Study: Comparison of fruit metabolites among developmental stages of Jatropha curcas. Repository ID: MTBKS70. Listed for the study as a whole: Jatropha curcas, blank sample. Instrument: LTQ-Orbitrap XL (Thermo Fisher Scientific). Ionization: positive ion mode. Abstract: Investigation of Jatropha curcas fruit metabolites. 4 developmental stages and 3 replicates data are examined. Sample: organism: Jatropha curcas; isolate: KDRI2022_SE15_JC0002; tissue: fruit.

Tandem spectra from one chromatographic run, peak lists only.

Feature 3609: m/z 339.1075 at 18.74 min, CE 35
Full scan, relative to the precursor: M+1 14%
147.0624(100)

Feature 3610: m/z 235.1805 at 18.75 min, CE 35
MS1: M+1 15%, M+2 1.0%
86.0473(100)
87.0509(51)
151.0770(5)
166.0862(31)

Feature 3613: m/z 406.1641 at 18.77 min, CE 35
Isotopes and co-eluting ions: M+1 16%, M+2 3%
209.1452(8)
259.1017(100)
260.1650(10)
277.0070(10)
388.0823(15)

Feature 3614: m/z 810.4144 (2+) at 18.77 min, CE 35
666.0501(13)
666.9890(5)
680.0665(52)
681.0312(12)
722.3964(10)
723.3325(7)
727.6544(3)
736.6211(100)
737.6194(16)
788.0705(15)
788.9423(4)
792.8084(3)
793.6718(7)
801.7467(15)
994.3068(4)
1065.3951(8)
1066.4146(5)
1164.4603(20)
1165.5513(13)
1166.4456(3)
1221.4250(6)
1222.4993(6)

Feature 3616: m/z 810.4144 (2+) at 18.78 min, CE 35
666.1312(15)
679.8085(25)
680.5784(43)
722.7038(14)
723.5403(3)
728.0520(4)
736.6747(100)
737.4990(18)
788.2128(15)
789.0151(3)
793.2755(4)
794.1158(4)
801.8276(33)
802.5258(27)
994.3799(4)
995.4585(3)
1065.4138(7)
1066.4121(7)
1164.4509(19)
1165.5592(18)
1166.5353(4)
1221.5328(8)
1222.5291(8)

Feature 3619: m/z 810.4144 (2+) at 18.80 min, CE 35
665.9037(8)
666.5808(9)
679.8956(33)
680.6276(32)
722.4772(8)
723.2047(9)
727.7335(3)
736.0602(7)
736.6658(100)
737.6057(17)
787.8808(9)
788.6695(9)
793.1259(6)
793.9488(4)
801.7733(9)
994.3980(5)
1065.4275(8)
1066.4792(5)
1164.4788(22)
1165.4866(11)
1166.4889(4)
1221.5635(8)
1222.5771(6)

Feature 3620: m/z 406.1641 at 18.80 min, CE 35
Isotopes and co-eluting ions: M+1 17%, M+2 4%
209.1147(11)
259.1108(100)
260.1508(8)
276.9676(11)
388.0995(15)

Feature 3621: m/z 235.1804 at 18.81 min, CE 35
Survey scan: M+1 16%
86.0674(100)
87.0838(6)
166.0680(3)

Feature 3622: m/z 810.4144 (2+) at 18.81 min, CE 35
665.8326(7)
666.5558(9)
679.7970(27)
680.5242(36)
722.6656(15)
723.5400(3)
736.6654(100)
737.5034(17)
788.1951(16)
789.0164(4)
794.1154(4)
801.7512(35)
802.4824(26)
994.3708(5)
1065.4351(7)
1066.4613(7)
1164.4824(19)
1165.5194(16)
1166.4791(4)
1221.4963(8)
1222.5176(7)

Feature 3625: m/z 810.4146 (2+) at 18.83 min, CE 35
665.8270(7)
666.6417(9)
679.8062(29)
680.4957(31)
681.4525(3)
722.6367(14)
723.7314(4)
728.1077(4)
736.5965(100)
737.5685(16)
788.0820(15)
789.0114(3)
793.1682(6)
794.0201(4)
801.7145(11)
994.4656(4)
1065.4390(7)
1066.4734(4)
1164.4437(20)
1165.4774(11)
1166.4945(4)
1221.4890(8)
1222.5457(5)

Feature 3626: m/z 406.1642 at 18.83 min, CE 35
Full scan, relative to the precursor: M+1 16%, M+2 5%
209.1275(8)
259.1356(100)
260.1641(10)
277.0002(10)
388.2558(14)

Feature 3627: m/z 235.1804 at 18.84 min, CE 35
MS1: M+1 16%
86.0634(100)
166.0508(3)

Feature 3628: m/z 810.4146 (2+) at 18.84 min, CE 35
666.1319(15)
667.1024(5)
680.1273(55)
680.9946(15)
722.7230(15)
723.5688(5)
728.1270(4)
736.6852(100)
737.4818(23)
787.8076(4)
788.4450(12)
789.0928(5)
793.2005(4)
793.9832(4)
801.7800(31)
802.5008(37)
994.3930(4)
995.4104(3)
1065.4557(7)
1066.4448(7)
1164.4309(15)
1165.5016(18)
1166.5061(5)
1221.4028(5)
1222.5455(9)
1223.5439(3)

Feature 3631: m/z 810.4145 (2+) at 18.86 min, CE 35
308.3009(5)
456.2297(4)
666.0111(19)
666.9529(4)
679.7821(46)
680.5598(54)
681.5784(5)
722.3394(12)
723.1104(14)
727.5798(5)
736.3008(84)
737.0217(100)
737.9503(5)
788.0848(28)
789.0023(4)
793.1341(8)
794.0653(7)
801.8662(23)
994.3621(7)
995.5466(4)
1065.5200(13)
1066.4968(8)
1164.4922(31)
1165.5476(20)
1166.4929(6)
1221.5023(12)
1222.5242(7)
1223.4727(3)

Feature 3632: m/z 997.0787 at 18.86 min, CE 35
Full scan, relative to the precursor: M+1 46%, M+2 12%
303.1001(9)
311.1181(8)
313.0828(7)
337.0033(27)
338.1002(4)
339.0739(13)
357.0587(4)
367.1504(6)
383.0830(11)
385.0945(4)
395.0246(4)
397.0741(4)
411.0308(8)
413.0195(5)
422.9876(6)
439.0205(23)
440.1531(4)
441.0139(5)
445.0175(5)
459.0512(6)
463.0791(23)
464.1437(4)
467.0517(9)
480.9302(4)
485.0174(11)
490.9886(41)
492.1655(5)
499.0129(16)
517.0145(100)
518.1046(15)
642.9693(14)
644.1429(3)
960.7559(4)
978.1829(3)
978.8384(14)
979.8679(6)

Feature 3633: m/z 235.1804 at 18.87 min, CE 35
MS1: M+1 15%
86.0639(100)
87.0422(6)
166.0675(4)

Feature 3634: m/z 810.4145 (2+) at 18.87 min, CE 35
666.2106(17)
667.0405(3)
679.8755(23)
680.5538(46)
722.4219(5)
723.0938(9)
736.1122(4)
736.7614(100)
737.5042(19)
788.2184(13)
788.9595(6)
793.7336(4)
801.5129(7)
802.2803(54)
994.4090(3)
995.5291(4)
1065.3926(8)
1066.4742(7)
1164.4922(17)
1165.5239(18)
1166.5042(5)
1221.4912(7)
1222.5787(8)

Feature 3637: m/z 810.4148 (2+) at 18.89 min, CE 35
665.7908(8)
666.5243(8)
679.7903(29)
680.6251(34)
722.3809(9)
723.1238(6)
727.7126(4)
736.6105(100)
737.6020(17)
787.8851(9)
788.6143(10)
793.1212(6)
794.0880(4)
801.8433(14)
994.4134(5)
1065.5010(8)
1066.5190(4)
1164.4358(17)
1165.5457(13)
1166.5930(4)
1221.3966(8)
1222.4551(5)

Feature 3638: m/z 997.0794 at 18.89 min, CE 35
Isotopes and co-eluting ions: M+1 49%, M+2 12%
302.1597(5)
303.0815(10)
311.1559(8)
313.1526(7)
319.0994(5)
337.0492(31)
339.0596(12)
341.1788(4)
356.9511(5)
366.9056(9)
383.0472(12)
384.9899(4)
395.0114(4)
397.0833(4)
410.9534(14)
413.0353(7)
423.0841(5)
438.9734(20)
440.0333(4)
441.0425(6)
445.1567(4)
459.0336(8)
463.0735(25)
464.1618(5)
466.9323(13)
480.9791(7)
484.9873(14)
491.0252(42)
492.0994(7)
498.9829(20)
517.0028(100)
518.1178(18)
642.9751(15)
978.2325(4)
978.8945(15)
979.9645(7)

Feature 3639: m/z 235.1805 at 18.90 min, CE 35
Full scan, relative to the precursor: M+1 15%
86.0441(100)
87.0498(6)
166.0996(4)

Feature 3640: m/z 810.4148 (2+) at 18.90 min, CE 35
308.2409(3)
666.2534(14)
667.0215(5)
680.2151(52)
680.8887(9)
722.9938(16)
728.1061(4)
736.3939(18)
737.0338(100)
737.9932(6)
788.3200(11)
788.9855(8)
793.7888(8)
802.2495(52)
803.0172(11)
995.5363(4)
1065.4209(5)
1066.5513(8)
1067.4615(3)
1164.6095(11)
1165.5293(19)
1166.5042(9)
1221.4590(3)
1222.4761(9)
1223.4326(4)

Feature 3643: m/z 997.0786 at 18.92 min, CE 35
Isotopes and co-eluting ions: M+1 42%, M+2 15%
302.1038(5)
303.0789(12)
311.0983(8)
313.1548(6)
319.1037(4)
337.0284(25)
338.1471(4)
339.0578(14)
367.0460(9)
383.0271(11)
385.0981(5)
395.0457(6)
411.0422(12)
413.1422(6)
423.0847(8)
438.9885(24)
440.1009(5)
441.0710(7)
445.1161(6)
459.1133(8)
463.0613(25)
467.0346(8)
472.9843(4)
481.0947(4)
485.0120(14)
490.9667(41)
492.0861(7)
499.0164(15)
517.0151(100)
518.1470(18)
642.9866(15)
644.1667(4)
960.7372(4)
978.2097(4)
978.8994(16)
979.9475(4)

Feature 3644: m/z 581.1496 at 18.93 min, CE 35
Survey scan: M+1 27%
443.1438(4)
461.1096(9)
473.0888(10)
485.1390(7)
497.0930(7)
515.1248(20)
516.0691(4)
527.0596(9)
545.0796(21)
546.1559(5)
563.0416(100)
564.1020(21)

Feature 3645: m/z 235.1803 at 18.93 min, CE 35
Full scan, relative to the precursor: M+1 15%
86.0397(100)
87.1056(55)
151.1253(5)
166.0923(37)

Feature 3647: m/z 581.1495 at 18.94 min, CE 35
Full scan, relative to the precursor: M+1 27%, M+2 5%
443.1096(5)
461.1247(10)
473.0989(9)
485.0873(5)
497.1075(6)
515.0881(18)
516.0709(4)
527.1824(8)
545.1304(21)
546.1528(5)
563.0965(100)
564.0718(21)

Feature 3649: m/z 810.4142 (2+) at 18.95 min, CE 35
308.2140(5)
456.1622(3)
666.0145(18)
667.0244(4)
679.7896(44)
680.5307(42)
681.4825(5)
722.6251(21)
723.6230(4)
727.6259(6)
728.3771(4)
736.2854(88)
737.0848(100)
787.7982(14)
788.4300(12)
789.1235(5)
793.1904(7)
793.9395(4)
801.7559(19)
994.4434(4)
995.4653(4)
1065.4346(12)
1066.4369(7)
1164.4368(27)
1165.5157(16)
1166.5173(5)
1221.5060(14)
1222.5607(9)
1223.5038(3)

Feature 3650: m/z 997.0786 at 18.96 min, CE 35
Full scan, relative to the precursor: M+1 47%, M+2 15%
302.0457(4)
303.0406(13)
311.1093(9)
313.0558(7)
319.0846(5)
337.0245(30)
338.0888(4)
339.1113(15)
357.1523(4)
366.9090(7)
383.0692(14)
385.1075(4)
393.0800(3)
394.8811(6)
411.0474(11)
412.3015(4)
413.0690(7)
422.9990(4)
438.9474(22)
440.0703(5)
441.1100(7)
444.9409(6)
458.9851(10)
463.0371(24)
463.9794(4)
467.0259(12)
480.9947(7)
484.9899(15)
491.0256(46)
492.0519(7)
498.9252(21)
516.9915(100)
517.9629(17)
642.9807(14)
978.9274(17)
979.9000(4)

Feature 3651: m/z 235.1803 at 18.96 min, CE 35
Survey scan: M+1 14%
86.0906(100)
87.0383(48)
151.0435(4)
166.1623(31)

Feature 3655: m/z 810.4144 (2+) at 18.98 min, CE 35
666.1608(13)
680.1353(53)
681.0972(10)
722.4233(8)
723.0349(10)
727.7850(3)
736.6026(100)
737.5318(22)
787.8568(8)
788.5035(10)
793.8417(8)
801.9206(14)
994.4454(5)
1065.3872(7)
1066.4551(5)
1164.4895(18)
1165.5276(10)
1166.4802(5)
1221.5676(7)
1222.6265(5)

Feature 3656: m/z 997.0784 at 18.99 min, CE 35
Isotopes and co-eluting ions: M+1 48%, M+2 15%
300.9779(4)
302.0877(3)
303.0580(11)
311.0518(10)
313.0876(9)
319.1313(5)
337.0488(25)
338.1198(4)
339.0720(16)
357.0746(3)
367.1226(8)
383.0215(9)
385.0720(6)
395.0222(6)
410.9503(11)
413.0748(8)
423.0155(6)
438.9976(23)
439.9781(4)
441.1504(6)
445.0962(4)
459.0268(10)
463.0573(25)
466.9539(10)
481.0805(6)
485.0139(16)
491.0031(44)
492.0167(7)
498.9854(18)
517.0031(100)
517.9661(18)
535.1262(3)
642.9934(14)
960.8196(3)
978.7822(17)
980.0225(5)

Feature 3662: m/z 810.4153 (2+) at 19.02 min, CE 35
308.1613(3)
456.1960(3)
666.1016(23)
667.2056(3)
679.8101(56)
680.5522(47)
681.4593(6)
722.3886(11)
723.1105(13)
727.6699(5)
736.3976(97)
737.0624(100)
738.0931(7)
788.1394(25)
789.0168(7)
793.2260(7)
794.1027(5)
801.9377(18)
994.4732(5)
1065.4397(16)
1066.5419(7)
1164.5543(31)
1165.5228(17)
1166.4336(7)
1221.4644(11)
1222.4944(8)

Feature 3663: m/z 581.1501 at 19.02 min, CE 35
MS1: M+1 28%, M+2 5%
426.2238(7)
443.2659(10)
444.1705(37)
462.1498(7)
474.1293(5)
492.2214(4)
498.2812(13)
516.0895(23)
527.6147(5)
528.2661(41)
546.0883(67)
564.0703(100)

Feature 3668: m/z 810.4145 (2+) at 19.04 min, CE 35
666.0388(13)
679.8134(29)
680.4930(28)
681.4764(4)
722.4023(9)
723.1492(8)
727.7691(5)
736.5740(100)
737.5118(20)
788.1033(13)
789.0278(4)
793.6212(6)
801.7430(12)
994.3655(4)
1065.4313(9)
1066.4219(4)
1164.4358(18)
1165.4718(10)
1166.5073(4)
1221.4886(9)
1222.5676(5)

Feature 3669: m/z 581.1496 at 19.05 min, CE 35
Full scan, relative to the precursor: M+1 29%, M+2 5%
426.1088(7)
443.2639(11)
444.1436(40)
462.0859(7)
474.1740(4)
492.1649(5)
498.1328(14)
515.5043(3)
516.1242(21)
528.1124(48)
546.0306(72)
564.0805(100)

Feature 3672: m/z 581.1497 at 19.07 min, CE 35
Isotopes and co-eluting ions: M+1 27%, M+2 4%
425.1187(8)
443.1400(46)
444.2042(11)
461.0784(8)
473.1352(4)
491.1053(5)
497.1438(13)
498.2056(4)
515.1292(21)
516.0829(5)
527.0897(44)
528.1114(13)
545.0298(68)
546.0656(17)
563.0447(100)
564.0877(21)

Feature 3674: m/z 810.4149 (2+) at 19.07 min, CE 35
665.8414(9)
666.6113(8)
679.7773(25)
680.4917(29)
681.3824(4)
722.4189(9)
723.1160(6)
728.1174(5)
736.6146(100)
737.6127(17)
787.8671(10)
788.4886(8)
793.0167(6)
793.8565(3)
801.8347(13)
994.3924(5)
1065.4148(9)
1066.4336(4)
1164.4304(16)
1165.4929(12)
1166.4994(3)
1221.4835(9)
1222.4946(5)

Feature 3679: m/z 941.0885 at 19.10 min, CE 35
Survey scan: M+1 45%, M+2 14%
273.0179(3)
274.9980(8)
277.0781(20)
303.0438(27)
331.0798(3)
429.0681(6)
449.0671(30)
450.0994(5)
476.9537(100)
477.9680(15)
494.9501(27)
496.0348(5)
585.1357(4)
602.9731(4)
621.0452(27)
622.1704(5)

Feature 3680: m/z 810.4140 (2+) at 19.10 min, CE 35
456.2054(3)
665.8262(6)
666.5568(7)
680.0882(54)
681.0217(12)
722.6160(14)
723.6235(4)
727.6981(3)
728.5102(3)
736.5615(100)
737.5286(21)
788.1511(14)
789.0975(3)
793.4974(4)
801.7680(13)
994.3630(4)
1065.4302(8)
1066.4165(4)
1164.4175(18)
1165.4576(14)
1166.5271(4)
1221.4907(6)
1222.5336(6)

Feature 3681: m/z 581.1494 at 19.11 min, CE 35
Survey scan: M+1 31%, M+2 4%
425.1364(10)
443.1420(48)
461.0005(8)
473.1027(6)
491.1970(5)
497.1406(17)
515.1209(23)
527.1744(46)
545.0880(71)
563.0201(100)

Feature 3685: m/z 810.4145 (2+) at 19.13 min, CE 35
666.1542(16)
679.7441(26)
680.5522(40)
722.3266(9)
723.0068(9)
728.1699(3)
736.5573(100)
737.5228(23)
787.8873(8)
788.5358(9)
793.1436(6)
794.0566(6)
801.7523(16)
994.5012(4)
1065.4661(7)
1066.4526(4)
1164.5090(20)
1165.4957(14)
1166.5081(3)
1221.5520(9)
1222.5615(5)
